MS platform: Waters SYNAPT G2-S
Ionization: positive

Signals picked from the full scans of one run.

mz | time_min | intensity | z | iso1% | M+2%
205.142 | 10.26 | 2.2e2 | - | - | -
173.107 | 10.26 | 2.1e2 | - | - | -
397.292 | 10.32 | 1.3e3 | - | - | -
427.337 | 10.32 | 7.7e2 | - | - | -
136.021 | 10.32 | 7.3e2 | - | - | -
303.107 | 10.32 | 3.8e2 | - | - | -
199.094 | 10.32 | 2.5e2 | - | - | -
120.081 | 10.32 | 2.2e2 | - | - | -
156.080 | 10.32 | 2.0e2 | - | - | -
218.107 | 10.40 | 6.3e2 | - | - | -
189.114 | 10.40 | 5.4e2 | - | - | -
313.234 | 10.40 | 3.1e2 | - | - | -
329.191 | 10.40 | 3.1e2 | - | - | -
162.112 | 10.40 | 2.6e2 | - | - | -
203.128 | 10.40 | 2.5e2 | - | - | -
417.119 | 10.40 | 2.5e2 | - | - | -
787.577 | 10.40 | 2.4e2 | - | - | -
204.111 | 10.40 | 1.8e2 | - | - | -
255.979 | 10.40 | 1.7e2 | - | - | -
401.142 | 10.45 | 4.4e2 | - | - | -
268.847 | 10.45 | 4.2e2 | - | - | -
245.136 | 10.45 | 4.2e2 | - | - | -
175.123 | 10.45 | 3.6e2 | - | - | -
352.897 | 10.45 | 3.1e2 | - | - | -
274.098 | 10.45 | 2.4e2 | - | - | -
284.824 | 10.51 | 4.8e2 | - | - | -
465.170 | 10.51 | 4.7e2 | - | - | -
187.095 | 10.51 | 4.5e2 | - | - | -
124.076 | 10.51 | 3.8e2 | - | - | -
207.108 | 10.51 | 3.8e2 | - | - | -
248.869 | 10.59 | 6.8e2 | - | - | -
167.117 | 10.59 | 3.5e2 | - | - | -
214.112 | 10.59 | 3.4e2 | - | - | -
303.102 | 10.59 | 3.2e2 | - | - | -
164.106 | 10.59 | 2.8e2 | - | - | -
100.075 | 10.59 | 2.6e2 | - | - | -
152.081 | 10.59 | 2.1e2 | - | - | -
210.085 | 10.59 | 1.9e2 | - | - | -
327.382 | 10.59 | 1.7e2 | - | - | -
167.092 | 10.59 | 1.7e2 | - | - | -
139.123 | 10.65 | 5.6e2 | - | - | -
239.088 | 10.65 | 4.3e2 | - | - | -
191.128 | 10.65 | 3.5e2 | - | - | -
461.140 | 10.65 | 3.0e2 | - | - | -
734.805 | 10.65 | 2.8e2 | - | - | -
282.278 | 10.65 | 2.8e2 | - | - | -
373.223 | 10.65 | 2.5e2 | - | - | -
400.215 | 10.65 | 2.0e2 | - | - | -
148.112 | 10.73 | 1.4e3 | - | - | -
138.103 | 10.73 | 1.2e3 | - | - | -
243.120 | 10.73 | 9.4e2 | - | - | -
164.118 | 10.73 | 6.3e2 | - | - | -
258.280 | 10.73 | 4.3e2 | - | - | -
133.076 | 10.73 | 3.8e2 | - | - | -
234.894 | 10.73 | 3.4e2 | - | - | -
356.189 | 10.73 | 3.2e2 | - | - | -
444.243 | 10.73 | 2.6e2 | - | - | -
349.124 | 10.73 | 2.4e2 | - | - | -
299.145 | 10.73 | 1.7e2 | - | - | -
236.170 | 10.78 | 4.7e2 | - | - | -
553.879 | 10.78 | 4.0e2 | - | - | -
250.867 | 10.78 | 3.5e2 | - | - | -
104.071 | 10.78 | 2.9e2 | - | - | -
257.099 | 10.78 | 2.5e2 | - | - | -
165.047 | 10.78 | 2.5e2 | - | - | -
294.939 | 10.78 | 2.4e2 | - | - | -
158.154 | 10.78 | 2.0e2 | - | - | -
184.111 | 10.78 | 2.0e2 | - | - | -
174.128 | 10.86 | 9.6e2 | - | - | -
382.314 | 10.86 | 8.5e2 | - | - | -
230.143 | 10.86 | 7.0e2 | - | - | -
430.912 | 10.86 | 6.1e2 | - | - | -
637.243 | 10.86 | 4.4e2 | - | - | -
229.105 | 10.86 | 3.3e2 | - | - | -
380.898 | 10.86 | 3.3e2 | - | - | -
593.219 | 10.86 | 3.3e2 | - | - | -
292.075 | 10.86 | 1.6e2 | - | - | -
274.170 | 10.92 | 4.0e2 | - | - | -
277.103 | 10.92 | 3.2e2 | - | - | -
132.081 | 10.92 | 2.8e2 | - | - | -
166.134 | 10.92 | 2.5e2 | - | - | -
308.206 | 10.92 | 1.4e2 | - | - | -
638.214 | 10.98 | 1.1e3 | - | - | -
152.118 | 10.98 | 7.7e2 | - | - | -
136.112 | 10.98 | 6.9e2 | - | - | -
165.139 | 10.98 | 4.1e2 | - | - | -
562.795 | 10.98 | 3.0e2 | - | - | -
307.186 | 10.98 | 2.5e2 | - | - | -
350.262 | 10.98 | 2.3e2 | - | - | -
329.158 | 10.98 | 2.2e2 | - | - | -
246.102 | 10.98 | 2.1e2 | - | - | -
441.296 | 11.05 | 1.8e3 | 1 | 34 | -
113.072 | 11.05 | 3.0e2 | - | - | -
359.104 | 11.05 | 2.9e2 | - | - | -
376.212 | 11.05 | 2.9e2 | - | - | -
241.175 | 11.05 | 2.7e2 | - | - | -
122.071 | 11.05 | 2.4e2 | - | - | -
343.133 | 11.05 | 2.4e2 | - | - | -
143.959 | 11.05 | 2.4e2 | - | - | -
181.134 | 11.05 | 2.0e2 | - | - | -
183.092 | 11.05 | 1.6e2 | - | - | -
271.187 | 11.11 | 6.1e2 | - | - | -
193.132 | 11.11 | 5.0e2 | - | - | -
614.804 | 11.11 | 4.0e2 | - | - | -
718.833 | 11.11 | 2.9e2 | - | - | -
138.091 | 11.11 | 2.8e2 | - | - | -
158.096 | 11.19 | 7.8e2 | - | - | -
350.253 | 11.19 | 3.0e2 | - | - | -
558.093 | 11.19 | 3.0e2 | - | - | -
289.153 | 11.19 | 2.6e2 | - | - | -
251.046 | 11.19 | 2.3e2 | - | - | -
402.358 | 11.19 | 1.8e2 | - | - | -
206.129 | 11.19 | 1.7e2 | - | - | -
216.127 | 11.25 | 4.0e2 | - | - | -
359.202 | 11.25 | 3.5e2 | - | - | -
480.833 | 11.25 | 2.8e2 | - | - | -
417.116 | 11.25 | 2.4e2 | - | - | -
259.902 | 11.25 | 2.2e2 | - | - | -
333.333 | 11.25 | 2.1e2 | - | - | -
232.168 | 11.25 | 1.9e2 | - | - | -
611.418 | 11.33 | 1.1e3 | - | - | -
734.813 | 11.33 | 4.3e2 | - | - | -
818.765 | 11.33 | 4.3e2 | - | - | -
750.773 | 11.33 | 4.0e2 | - | - | -
505.166 | 11.33 | 3.6e2 | - | - | -
313.161 | 11.33 | 3.0e2 | - | - | -
126.091 | 11.33 | 2.7e2 | - | - | -
217.145 | 11.33 | 2.5e2 | - | - | -
172.101 | 11.33 | 2.3e2 | - | - | -
301.140 | 11.38 | 5.2e2 | - | - | -
139.915 | 11.38 | 2.6e2 | - | - | -
329.230 | 11.38 | 2.4e2 | - | - | -
632.115 | 11.38 | 2.3e2 | - | - | -
156.079 | 11.38 | 2.1e2 | - | - | -
271.151 | 11.44 | 6.7e2 | - | - | -
766.749 | 11.44 | 4.2e2 | - | - | -
136.088 | 11.44 | 3.8e2 | - | - | -
187.093 | 11.44 | 3.4e2 | - | - | -
414.212 | 11.44 | 2.8e2 | - | - | -
498.899 | 11.44 | 2.3e2 | - | - | -
166.122 | 11.44 | 1.9e2 | - | - | -
663.450 | 11.52 | 1.2e3 | - | - | -
261.130 | 11.52 | 8.5e2 | - | - | -
612.182 | 11.52 | 3.1e2 | - | - | -
280.094 | 11.52 | 2.9e2 | - | - | -
126.111 | 11.52 | 2.5e2 | - | - | -
302.078 | 11.52 | 2.5e2 | - | - | -
152.081 | 11.52 | 2.4e2 | - | - | -
637.250 | 11.52 | 2.2e2 | - | - | -
169.134 | 11.52 | 2.0e2 | - | - | -
395.237 | 11.52 | 1.6e2 | - | - | -
165.102 | 11.58 | 4.6e2 | - | - | -
400.817 | 11.58 | 3.6e2 | - | - | -
303.104 | 11.58 | 3.6e2 | - | - | -
436.858 | 11.58 | 3.4e2 | - | - | -
630.784 | 11.58 | 3.2e2 | - | - | -
304.299 | 11.58 | 2.8e2 | - | - | -
504.844 | 11.58 | 2.8e2 | - | - | -
182.128 | 11.58 | 2.6e2 | - | - | -
205.144 | 11.58 | 2.4e2 | - | - | -
454.826 | 11.58 | 2.2e2 | - | - | -
112.896 | 11.65 | 6.9e2 | - | - | -
684.198 | 11.65 | 2.2e2 | - | - | -
199.093 | 11.65 | 1.9e2 | - | - | -
137.107 | 11.71 | 9.6e2 | - | - | -
149.107 | 11.71 | 4.9e2 | - | - | -
485.302 | 11.71 | 3.9e2 | - | - | -
598.826 | 11.71 | 3.6e2 | - | - | -
221.163 | 11.71 | 3.2e2 | - | - | -
192.112 | 11.71 | 3.1e2 | - | - | -
231.098 | 11.71 | 2.4e2 | - | - | -
469.328 | 11.71 | 1.9e2 | - | - | -
353.077 | 11.71 | 1.8e2 | - | - | -
462.861 | 11.79 | 1.2e3 | - | - | -
315.177 | 11.79 | 6.9e2 | - | - | -
290.074 | 11.79 | 5.7e2 | - | - | -
614.810 | 11.79 | 5.6e2 | - | - | -
734.805 | 11.79 | 5.2e2 | - | - | -
180.113 | 11.79 | 3.7e2 | - | - | -
426.821 | 11.79 | 3.6e2 | - | - | -
347.128 | 11.79 | 3.5e2 | - | - | -
310.916 | 11.79 | 3.1e2 | - | - | -
672.762 | 11.79 | 3.0e2 | - | - | -
606.780 | 11.79 | 3.0e2 | - | - | -
441.299 | 11.79 | 2.9e2 | - | - | -
308.208 | 11.79 | 2.7e2 | - | - | -
740.754 | 11.79 | 2.7e2 | - | - | -
559.088 | 11.79 | 2.5e2 | - | - | -
327.227 | 11.79 | 1.9e2 | - | - | -
239.149 | 11.79 | 1.9e2 | - | - | -
461.135 | 11.79 | 1.8e2 | - | - | -
236.167 | 11.85 | 6.4e2 | - | - | -
342.861 | 11.85 | 4.5e2 | - | - | -
802.796 | 11.85 | 3.6e2 | - | - | -
611.186 | 11.85 | 3.0e2 | - | - | -
355.278 | 11.85 | 2.7e2 | - | - | -
480.827 | 11.85 | 2.4e2 | - | - | -
153.067 | 11.85 | 2.1e2 | - | - | -
179.064 | 11.90 | 1.2e3 | - | - | -
130.065 | 11.90 | 5.3e2 | - | - | -
153.113 | 11.90 | 4.8e2 | - | - | -
383.125 | 11.90 | 4.4e2 | - | - | -
255.120 | 11.90 | 4.1e2 | - | - | -
161.107 | 11.90 | 4.0e2 | - | - | -
367.151 | 11.90 | 3.8e2 | - | - | -
352.103 | 11.90 | 3.6e2 | - | - | -
557.094 | 11.90 | 3.0e2 | - | - | -
302.926 | 11.90 | 2.6e2 | - | - | -
204.149 | 11.90 | 2.5e2 | - | - | -
282.279 | 11.90 | 2.4e2 | - | - | -
255.977 | 11.90 | 2.2e2 | - | - | -
391.154 | 11.90 | 2.2e2 | - | - | -
259.078 | 11.90 | 2.0e2 | - | - | -
674.760 | 11.90 | 1.7e2 | - | - | -
190.134 | 11.98 | 5.6e2 | - | - | -
241.177 | 11.98 | 3.6e2 | - | - | -
155.118 | 11.98 | 1.9e2 | - | - | -
536.792 | 11.98 | 1.8e2 | - | - | -
226.160 | 12.04 | 4.5e2 | - | - | -
666.826 | 12.04 | 4.2e2 | - | - | -
151.124 | 12.04 | 4.1e2 | - | - | -
194.129 | 12.04 | 3.2e2 | - | - | -
174.089 | 12.04 | 2.2e2 | - | - | -
352.896 | 12.04 | 1.6e2 | - | - | -
174.081 | 12.12 | 5.5e2 | - | - | -
262.180 | 12.12 | 3.2e2 | - | - | -
271.116 | 12.12 | 2.4e2 | - | - | -
164.081 | 12.12 | 2.0e2 | - | - | -
779.147 | 12.17 | 8.6e2 | 1 | 72 | -
274.097 | 12.17 | 2.9e2 | - | - | -
329.157 | 12.17 | 2.6e2 | - | - | -
166.134 | 12.17 | 2.6e2 | - | - | -
159.092 | 12.17 | 2.4e2 | - | - | -
178.134 | 12.25 | 4.0e2 | - | - | -
193.134 | 12.25 | 2.9e2 | - | - | -
562.799 | 12.25 | 2.8e2 | - | - | -
104.070 | 12.25 | 2.7e2 | - | - | -
257.099 | 12.25 | 2.1e2 | - | - | -
536.162 | 12.25 | 2.0e2 | - | - | -
181.115 | 12.25 | 1.9e2 | - | - | -
201.115 | 12.25 | 1.7e2 | - | - | -
231.101 | 12.25 | 1.6e2 | - | - | -
189.138 | 12.25 | 1.5e2 | - | - | -
245.097 | 12.31 | 6.1e2 | - | - | -
127.086 | 12.31 | 3.2e2 | - | - | -
259.151 | 12.31 | 3.1e2 | - | - | -
204.125 | 12.31 | 2.9e2 | - | - | -
166.950 | 12.31 | 2.9e2 | - | - | -
457.274 | 12.31 | 2.0e2 | - | - | -
141.102 | 12.37 | 2.9e2 | - | - | -
358.149 | 12.37 | 2.8e2 | - | - | -
287.145 | 12.37 | 2.6e2 | - | - | -
136.048 | 12.37 | 2.4e2 | - | - | -
109.076 | 12.44 | 8.7e2 | - | - | -
374.122 | 12.44 | 3.2e2 | - | - | -
126.078 | 12.44 | 2.6e2 | - | - | -
181.108 | 12.44 | 2.4e2 | - | - | -
421.231 | 12.44 | 2.3e2 | - | - | -
132.080 | 12.44 | 2.0e2 | - | - | -
126.088 | 12.44 | 1.9e2 | - | - | -
181.094 | 12.44 | 1.8e2 | - | - | -
273.128 | 12.44 | 1.7e2 | - | - | -
248.868 | 12.50 | 5.9e2 | - | - | -
150.128 | 12.50 | 4.2e2 | - | - | -
353.207 | 12.50 | 4.1e2 | - | - | -
220.111 | 12.50 | 4.0e2 | - | - | -
190.108 | 12.50 | 3.8e2 | - | - | -
441.106 | 12.50 | 3.0e2 | - | - | -
216.925 | 12.50 | 2.8e2 | - | - | -
188.129 | 12.50 | 2.6e2 | - | - | -
639.254 | 12.50 | 2.3e2 | - | - | -
143.959 | 12.50 | 2.1e2 | - | - | -
334.097 | 12.50 | 2.0e2 | - | - | -
149.023 | 12.50 | 1.9e2 | - | - | -
389.093 | 12.58 | 7.9e2 | - | - | -
326.378 | 12.58 | 6.1e2 | - | - | -
175.132 | 12.58 | 5.1e2 | - | - | -
681.269 | 12.58 | 3.3e2 | - | - | -
398.240 | 12.58 | 2.7e2 | - | - | -
247.164 | 12.58 | 2.3e2 | - | - | -
153.102 | 12.64 | 4.0e2 | - | - | -
163.123 | 12.64 | 3.5e2 | - | - | -
425.132 | 12.64 | 3.1e2 | - | - | -
666.827 | 12.64 | 3.1e2 | - | - | -
714.742 | 12.64 | 3.1e2 | - | - | -
498.899 | 12.64 | 2.8e2 | - | - | -
362.149 | 12.64 | 2.8e2 | - | - | -
113.071 | 12.64 | 2.7e2 | - | - | -
313.165 | 12.64 | 2.2e2 | - | - | -
421.316 | 12.64 | 1.5e2 | - | - | -
509.093 | 12.64 | 1.5e2 | - | - | -
150.103 | 12.72 | 8.6e2 | - | - | -
303.104 | 12.72 | 5.1e2 | - | - | -
342.858 | 12.72 | 4.5e2 | - | - | -
401.141 | 12.72 | 3.6e2 | - | - | -
610.172 | 12.72 | 3.4e2 | - | - | -
182.190 | 12.72 | 2.7e2 | - | - | -
120.081 | 12.72 | 2.7e2 | - | - | -
565.234 | 12.72 | 2.6e2 | - | - | -
550.623 | 12.72 | 2.2e2 | - | - | -
139.086 | 12.77 | 4.7e2 | - | - | -
682.786 | 12.77 | 4.4e2 | - | - | -
174.082 | 12.77 | 3.2e2 | - | - | -
445.167 | 12.77 | 2.1e2 | - | - | -
725.297 | 12.77 | 1.7e2 | - | - | -
243.161 | 12.77 | 1.5e2 | - | - | -
125.107 | 12.83 | 1.8e3 | 1 | 14 | -
123.092 | 12.83 | 1.3e3 | - | - | -
227.126 | 12.83 | 3.7e2 | - | - | -
817.662 | 12.83 | 3.6e2 | - | - | -
150.976 | 12.83 | 3.3e2 | - | - | -
347.126 | 12.83 | 3.1e2 | - | - | -
207.108 | 12.83 | 3.0e2 | - | - | -
593.218 | 12.83 | 2.9e2 | - | - | -
168.139 | 12.83 | 2.6e2 | - | - | -
152.081 | 12.83 | 1.9e2 | - | - | -
155.118 | 12.83 | 1.8e2 | - | - | -
251.125 | 12.83 | 1.5e2 | - | - | -
289.067 | 12.91 | 6.7e2 | - | - | -
354.284 | 12.91 | 6.4e2 | - | - | -
271.189 | 12.91 | 6.4e2 | - | - | -
337.102 | 12.91 | 4.6e2 | - | - | -
147.091 | 12.91 | 4.4e2 | - | - | -
611.182 | 12.91 | 3.9e2 | - | - | -
305.156 | 12.91 | 3.9e2 | - | - | -
297.238 | 12.91 | 2.9e2 | - | - | -
259.096 | 12.91 | 2.6e2 | - | - | -
134.096 | 12.91 | 2.6e2 | - | - | -
232.169 | 12.91 | 2.5e2 | - | - | -
216.835 | 12.91 | 2.2e2 | - | - | -
333.094 | 12.97 | 1.0e3 | - | - | -
187.094 | 12.97 | 4.8e2 | - | - | -
444.240 | 12.97 | 3.1e2 | - | - | -
400.214 | 12.97 | 2.3e2 | - | - | -
151.123 | 13.04 | 4.7e2 | - | - | -
630.779 | 13.04 | 4.0e2 | - | - | -
121.040 | 13.04 | 2.5e2 | - | - | -
111.092 | 13.10 | 9.0e2 | - | - | -
107.060 | 13.10 | 6.6e2 | - | - | -
166.109 | 13.10 | 4.7e2 | - | - | -
640.307 | 13.18 | 7.1e2 | - | - | -
191.128 | 13.18 | 5.6e2 | - | - | -
449.196 | 13.18 | 4.5e2 | - | - | -
168.113 | 13.18 | 4.0e2 | - | - | -
190.109 | 13.18 | 3.3e2 | - | - | -
148.087 | 13.24 | 1.9e3 | - | - | -
122.097 | 13.24 | 1.4e3 | - | - | -
625.296 | 13.24 | 1.2e3 | - | - | -
576.282 | 13.24 | 1.1e3 | - | - | -
377.120 | 13.24 | 9.7e2 | - | - | -
610.622 | 13.24 | 9.0e2 | - | - | -
816.890 | 13.24 | 8.6e2 | - | - | -
110.071 | 13.24 | 8.3e2 | - | - | -
619.973 | 13.24 | 7.2e2 | 3 | 63 | -
541.965 | 13.24 | 5.6e2 | - | - | -
249.048 | 13.24 | 5.4e2 | - | - | -
381.108 | 13.24 | 5.3e2 | - | - | -
144.081 | 13.24 | 4.8e2 | - | - | -
178.121 | 13.24 | 4.5e2 | - | - | -
292.072 | 13.24 | 4.3e2 | - | - | -
123.941 | 13.24 | 3.9e2 | - | - | -
213.111 | 13.30 | 2.0e3 | - | - | -
766.758 | 13.30 | 1.9e3 | - | - | -
698.769 | 13.30 | 1.5e3 | - | - | -
373.120 | 13.30 | 1.5e3 | - | - | -
494.809 | 13.30 | 1.3e3 | - | - | -
342.860 | 13.30 | 1.2e3 | - | - | -
782.727 | 13.30 | 1.2e3 | - | - | -
426.821 | 13.30 | 1.2e3 | - | - | -
264.844 | 13.30 | 1.1e3 | - | - | -
124.923 | 13.30 | 1.0e3 | - | - | -
562.791 | 13.30 | 1.0e3 | - | - | -
830.412 | 13.30 | 1.0e3 | - | - | -
290.074 | 13.30 | 9.9e2 | - | - | -
206.886 | 13.30 | 9.3e2 | - | - | -
468.805 | 13.30 | 6.1e2 | - | - | -
139.915 | 13.30 | 5.5e2 | - | - | -
271.150 | 13.30 | 5.3e2 | - | - | -
465.172 | 13.30 | 4.6e2 | - | - | -
683.805 | 13.30 | 4.5e2 | - | - | -
585.993 | 13.30 | 4.5e2 | - | - | -
164.128 | 13.38 | 1.2e3 | - | - | -
133.064 | 13.52 | 1.2e3 | - | - | -
154.967 | 13.52 | 8.2e2 | - | - | -
113.940 | 13.57 | 8.1e2 | - | - | -
115.979 | 13.57 | 5.8e2 | - | - | -
139.963 | 13.57 | 5.5e2 | - | - | -
140.996 | 13.57 | 4.1e2 | - | - | -
357.841 | 13.65 | 5.0e2 | - | - | -
124.956 | 13.71 | 1.8e3 | - | - | -
258.886 | 13.71 | 9.4e2 | - | - | -
116.975 | 13.71 | 8.8e2 | - | - | -
160.965 | 13.71 | 6.3e2 | - | - | -
136.462 | 13.71 | 5.7e2 | - | - | -
127.978 | 13.71 | 5.2e2 | - | - | -
127.458 | 13.71 | 5.1e2 | - | - | -
185.892 | 13.71 | 4.6e2 | - | - | -
293.852 | 13.71 | 4.5e2 | - | - | -
143.973 | 13.71 | 4.2e2 | - | - | -
158.002 | 13.71 | 3.5e2 | - | - | -
